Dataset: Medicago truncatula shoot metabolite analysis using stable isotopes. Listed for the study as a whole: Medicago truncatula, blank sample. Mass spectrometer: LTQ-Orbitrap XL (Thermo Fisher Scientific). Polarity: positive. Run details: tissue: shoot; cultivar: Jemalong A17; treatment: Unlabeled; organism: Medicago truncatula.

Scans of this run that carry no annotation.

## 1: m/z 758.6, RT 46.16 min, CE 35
599.5/100,600.6/40,601.5/11,711.1/4,712.3/4,713.2/2

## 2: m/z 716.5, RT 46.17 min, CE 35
575.5/100,653.0/2,653.6/11

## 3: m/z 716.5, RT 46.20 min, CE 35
575.6/100,653.4/11

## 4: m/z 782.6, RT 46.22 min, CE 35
502.6/6,520.4/5,583.8/2,585.8/3,586.8/3,597.5/12,598.5/3,667.3/2,682.5/2,699.7/2,701.1/4,717.4/3,718.5/5,721.4/100,722.4/51,723.6/9,735.1/2,737.2/5

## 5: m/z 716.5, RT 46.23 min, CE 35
575.6/100,653.4/11

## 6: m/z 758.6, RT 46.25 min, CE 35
337.2/2,496.6/3,502.2/3,599.5/100,600.6/37,601.6/8,615.7/2,711.4/6,712.2/3,739.4/2

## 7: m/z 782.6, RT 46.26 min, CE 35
502.3/13,503.5/2,520.5/9,585.8/2,597.9/3,598.6/11,599.6/4,722.3/100,723.4/27,764.8/4

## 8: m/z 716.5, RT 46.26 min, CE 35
575.5/100,653.4/12

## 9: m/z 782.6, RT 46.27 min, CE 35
325.3/11,393.6/10,395.3/11,452.7/9,496.2/9,502.5/71,503.5/87,520.4/79,521.5/40,585.7/18,586.6/20,600.5/10,611.3/10,623.4/11,665.6/12,681.1/11,693.6/10,723.4/100,724.5/84,737.7/13,751.8/23,765.4/38

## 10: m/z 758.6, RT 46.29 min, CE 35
337.5/3,496.5/4,502.6/4,599.5/100,600.5/47,601.5/13,693.4/2,711.1/5,711.9/3,740.4/3

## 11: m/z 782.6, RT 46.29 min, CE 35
461.4/2,479.4/4,487.3/2,502.5/23,520.1/9,598.6/19,599.5/6,684.5/3,721.7/15,722.4/100,723.5/36

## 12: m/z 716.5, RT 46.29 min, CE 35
575.5/100,653.5/13

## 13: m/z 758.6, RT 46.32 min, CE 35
502.5/3,597.2/2,599.5/100,600.5/47,601.5/10,711.2/6,712.4/5,713.5/2,739.9/2

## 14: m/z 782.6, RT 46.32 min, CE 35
502.4/17,520.4/10,577.7/3,581.1/3,598.6/17,599.6/6,721.5/17,722.4/100,723.6/28,736.4/5

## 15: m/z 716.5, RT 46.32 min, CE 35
575.5/100,652.9/2,653.5/9

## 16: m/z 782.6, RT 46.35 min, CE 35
502.4/18,520.5/6,584.8/3,586.0/2,598.6/14,599.5/8,701.4/2,721.5/9,722.5/100,723.5/23,763.6/4,764.4/5,782.4/2

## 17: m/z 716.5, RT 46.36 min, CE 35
575.5/100,653.5/13

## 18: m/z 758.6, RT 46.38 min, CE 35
337.5/3,425.4/3,462.2/2,477.4/2,502.3/2,598.8/3,599.5/100,600.5/40,601.6/14,615.5/2,647.6/2,711.3/7,712.4/4

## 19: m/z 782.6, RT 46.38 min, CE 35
322.5/2,332.4/3,478.2/3,502.5/20,520.4/21,524.1/3,555.6/2,575.5/2,576.7/7,577.6/3,597.4/4,598.4/16,599.5/15,697.7/3,701.7/2,721.3/6,722.4/100,723.6/32,750.4/3,759.8/4,764.7/6

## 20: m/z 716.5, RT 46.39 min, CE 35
575.5/100,653.4/13

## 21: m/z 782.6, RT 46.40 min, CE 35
363.5/15,367.5/16,423.4/20,502.5/70,503.5/95,520.4/66,521.3/94,555.4/15,586.8/33,595.4/15,600.4/41,603.9/25,653.5/28,667.2/14,671.6/27,685.6/29,702.6/25,723.2/100,723.9/72,724.6/95,763.5/17,765.8/93

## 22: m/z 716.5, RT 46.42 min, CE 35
575.5/100,653.4/14

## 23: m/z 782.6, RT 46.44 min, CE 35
502.0/2,502.6/16,520.5/13,575.9/2,576.8/2,585.7/2,597.9/7,598.7/15,599.6/7,721.5/23,722.4/100,723.5/34,765.4/2

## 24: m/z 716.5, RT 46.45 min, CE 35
575.5/100,653.6/11

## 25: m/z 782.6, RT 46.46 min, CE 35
427.6/11,446.5/7,449.4/11,467.5/8,469.2/9,474.6/10,502.5/37,503.3/38,520.3/39,521.5/18,591.7/7,600.1/11,611.6/17,630.0/7,642.9/23,695.9/7,702.4/11,723.5/100,724.6/42,737.3/7,749.6/7,765.5/26

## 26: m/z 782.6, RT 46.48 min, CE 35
457.6/2,479.6/3,502.6/23,520.4/12,521.5/3,525.1/3,576.5/3,586.0/2,597.4/4,598.7/15,599.6/10,635.8/3,669.5/2,696.6/3,721.5/15,722.4/100,723.6/51,763.8/4

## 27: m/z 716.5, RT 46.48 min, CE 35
575.5/100,653.5/11

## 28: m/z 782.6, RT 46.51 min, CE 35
502.5/15,520.4/10,525.3/3,598.5/8,599.5/4,721.7/6,722.5/100,723.6/28

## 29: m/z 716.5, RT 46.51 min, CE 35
575.5/100,653.5/15

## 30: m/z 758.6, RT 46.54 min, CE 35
496.6/2,599.5/100,600.6/41,601.5/11,711.2/5,713.2/4,739.3/2,740.5/2

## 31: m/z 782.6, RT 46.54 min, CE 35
451.1/3,502.5/19,514.3/2,520.5/14,525.6/3,546.4/4,585.5/4,597.5/8,598.5/10,599.4/6,697.9/2,721.8/26,722.4/100,723.5/43,736.5/7,763.9/4

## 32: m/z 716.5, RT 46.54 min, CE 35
575.5/100,653.6/12

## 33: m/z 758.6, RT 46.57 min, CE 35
381.4/2,502.8/3,599.5/100,600.6/45,601.5/8,602.6/3,615.7/2,693.7/2,698.5/2,711.5/4,712.7/7,739.9/3

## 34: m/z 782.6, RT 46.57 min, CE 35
502.4/16,520.2/12,569.3/3,585.0/3,597.3/3,598.7/12,599.7/2,659.6/3,687.5/3,722.3/100,723.5/28

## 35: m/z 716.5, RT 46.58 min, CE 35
575.5/100,653.5/14

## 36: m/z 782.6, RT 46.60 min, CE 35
502.5/16,520.4/6,585.0/3,597.7/3,598.6/12,599.5/9,722.3/100,723.3/21,736.7/4

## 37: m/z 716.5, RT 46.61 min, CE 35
575.5/100,653.5/16

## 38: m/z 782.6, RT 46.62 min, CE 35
391.3/9,427.4/15,501.6/17,502.5/56,503.4/50,508.5/9,511.7/9,520.3/41,521.5/34,524.3/11,533.3/14,559.9/10,586.6/40,599.2/25,600.4/12,611.6/21,635.7/10,637.4/12,685.8/12,723.6/72,724.6/100,765.4/61

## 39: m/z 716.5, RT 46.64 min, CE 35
575.5/100,653.5/14

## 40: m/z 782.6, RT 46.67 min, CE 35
502.5/13,520.5/6,585.9/2,598.6/10,599.6/4,722.4/100,723.5/25,763.3/2

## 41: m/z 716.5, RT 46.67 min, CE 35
575.5/100,653.5/16

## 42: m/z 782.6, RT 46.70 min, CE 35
420.4/2,502.4/13,519.8/5,520.6/18,585.6/2,597.4/3,598.5/11,599.4/2,613.7/4,695.0/3,701.1/2,721.4/8,722.4/100,723.5/26,738.5/2,739.6/2,748.5/2

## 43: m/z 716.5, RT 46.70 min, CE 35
575.5/100,653.5/18

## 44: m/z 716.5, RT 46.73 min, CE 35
575.5/100,653.1/3,653.7/13

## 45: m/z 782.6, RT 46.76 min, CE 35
502.4/15,520.5/11,575.9/2,585.6/7,597.4/2,598.6/18,599.6/7,695.8/2,721.6/17,722.4/100,723.5/37,763.7/6,764.4/3

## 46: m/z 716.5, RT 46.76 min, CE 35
575.5/100,653.5/18

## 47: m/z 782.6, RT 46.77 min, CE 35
429.6/11,491.2/67,502.5/50,503.4/100,520.3/23,521.4/44,533.2/22,586.5/13,600.6/37,608.5/12,621.6/21,639.9/31,671.2/31,681.6/13,685.7/17,689.4/16,722.4/11,723.5/78,724.5/95,739.3/23,754.8/12,765.5/41

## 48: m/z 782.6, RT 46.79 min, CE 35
245.5/4,491.2/4,502.5/37,520.3/22,529.1/4,539.4/3,564.5/3,584.5/4,585.5/6,597.7/5,598.6/9,599.6/17,650.1/4,691.1/4,701.7/3,707.1/4,721.6/10,722.4/100,723.5/67,737.5/4,763.6/12,765.5/3

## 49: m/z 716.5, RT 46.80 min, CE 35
575.5/100,653.4/17

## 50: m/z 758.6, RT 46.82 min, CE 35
479.4/2,599.5/100,600.5/50,601.5/9,602.5/3,711.5/3,721.6/3,739.7/5,740.6/2

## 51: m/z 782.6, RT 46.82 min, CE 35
289.6/4,333.2/2,479.3/2,495.0/2,502.4/18,520.5/14,526.5/3,584.7/3,598.6/11,599.6/5,606.3/3,625.4/3,663.7/2,701.6/3,711.9/3,722.3/100,723.1/8,723.7/20,736.9/2,746.6/2,753.5/2,763.7/6

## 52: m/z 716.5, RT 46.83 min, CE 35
575.6/100,653.5/19

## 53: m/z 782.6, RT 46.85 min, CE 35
277.6/9,278.9/6,339.4/5,344.5/7,475.3/7,480.4/4,502.5/66,504.6/3,520.5/34,533.5/5,537.2/6,575.7/5,598.7/42,599.4/22,665.5/11,684.6/5,697.7/3,719.2/16,721.5/24,722.4/100,723.5/98,764.7/9

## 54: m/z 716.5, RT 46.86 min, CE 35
575.5/100,652.9/3,653.5/20

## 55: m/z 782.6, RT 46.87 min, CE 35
321.6/12,502.4/97,503.6/86,512.9/13,520.6/59,521.5/49,525.5/13,533.4/37,554.5/13,557.6/21,586.9/13,599.8/15,611.6/18,664.9/14,671.6/19,685.6/11,691.8/16,702.9/16,709.5/15,723.3/89,724.6/100,765.5/11

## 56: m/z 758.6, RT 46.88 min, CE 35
387.4/2,443.3/3,461.5/2,479.0/4,502.5/3,599.5/100,600.6/45,601.6/13,602.8/3,711.1/5,712.4/3,713.3/3,721.3/3,722.4/2,739.4/12,740.6/5

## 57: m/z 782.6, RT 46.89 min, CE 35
439.1/2,502.5/10,520.5/11,521.1/2,548.1/3,576.4/3,598.4/15,599.5/4,607.9/3,666.3/2,722.3/100,723.5/29,736.1/2,764.8/2

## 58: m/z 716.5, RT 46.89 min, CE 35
575.5/100,653.5/22

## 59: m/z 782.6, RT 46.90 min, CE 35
392.4/7,419.3/9,483.2/9,502.6/31,503.5/33,520.6/22,521.4/25,586.6/13,593.1/7,600.4/11,611.8/9,669.3/15,700.9/10,701.6/6,723.4/59,724.5/100,726.0/7,727.4/7,733.6/8,740.5/7,765.1/6,765.7/26

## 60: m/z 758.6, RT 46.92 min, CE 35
343.4/2,461.4/3,599.5/100,600.6/37,601.6/10,711.2/4,712.2/3,721.4/2,722.5/2,739.4/8,740.3/4,741.2/2

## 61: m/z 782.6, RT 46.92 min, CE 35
239.2/3,337.4/2,359.1/4,443.1/4,500.4/3,502.5/30,503.3/2,520.5/15,557.0/2,584.9/2,597.8/5,598.6/20,599.7/10,624.7/2,702.2/3,721.5/23,722.5/100,723.5/46,746.7/5,764.4/4

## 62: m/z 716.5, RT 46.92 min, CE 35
575.5/100,653.5/24

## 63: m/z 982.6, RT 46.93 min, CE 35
333.4/4,335.4/20,337.3/6,489.4/2,503.5/6,521.5/9,529.6/2,539.6/4,543.5/4,595.6/23,613.5/100
